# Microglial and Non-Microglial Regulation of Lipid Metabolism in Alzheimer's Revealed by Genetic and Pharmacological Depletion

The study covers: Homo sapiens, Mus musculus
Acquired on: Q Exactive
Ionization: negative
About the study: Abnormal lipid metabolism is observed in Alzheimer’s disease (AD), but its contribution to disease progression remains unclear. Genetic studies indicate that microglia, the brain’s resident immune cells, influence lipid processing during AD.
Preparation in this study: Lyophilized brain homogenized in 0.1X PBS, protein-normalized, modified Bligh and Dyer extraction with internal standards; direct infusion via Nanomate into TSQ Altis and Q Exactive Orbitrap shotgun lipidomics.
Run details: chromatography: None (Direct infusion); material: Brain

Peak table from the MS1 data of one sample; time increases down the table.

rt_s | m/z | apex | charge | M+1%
208 | 691.086 | 4.5e4 | - | -
209 | 844.538 | 4.0e4 | - | -
209 | 894.573 | 3.5e4 | - | -
209 | 938.929 | 5.5e4 | - | -
209 | 791.935 | 4.5e4 | - | -
209 | 535.230 | 3.8e4 | - | -
209 | 819.945 | 3.3e4 | - | -
210 | 926.422 | 5.1e4 | - | -
210 | 752.548 | 4.9e4 | - | -
210 | 633.026 | 4.5e4 | - | -
210 | 683.466 | 5.8e4 | - | -
210 | 658.946 | 5.2e4 | - | -
210 | 819.546 | 4.8e4 | - | -
210 | 823.524 | 4.2e4 | - | -
210 | 652.965 | 4.1e4 | - | -
210 | 871.558 | 4.0e4 | - | -
211 | 790.592 | 4.4e4 | - | -
211 | 753.953 | 3.9e4 | - | -
211 | 780.469 | 3.8e4 | - | -
211 | 909.924 | 4.4e4 | - | -
211 | 814.511 | 3.7e4 | - | -
212 | 818.949 | 5.7e4 | - | -
212 | 834.571 | 5.6e4 | - | -
212 | 608.949 | 5.2e4 | - | -
212 | 971.919 | 4.9e4 | - | -
212 | 831.521 | 4.8e4 | - | -
212 | 601.062 | 4.0e4 | - | -
212 | 854.516 | 5.2e4 | - | -
213 | 840.561 | 5.3e4 | - | -
213 | 893.426 | 4.7e4 | - | -
213 | 630.536 | 4.1e4 | - | -
213 | 943.502 | 4.0e4 | - | -
213 | 600.972 | 3.8e4 | - | -
213 | 781.510 | 5.4e4 | - | -
213 | 959.418 | 3.9e4 | - | -
214 | 602.968 | 4.8e4 | - | -
214 | 792.564 | 4.8e4 | - | -
214 | 538.268 | 4.3e4 | - | -
214 | 525.956 | 4.0e4 | - | -
214 | 804.468 | 3.7e4 | - | -
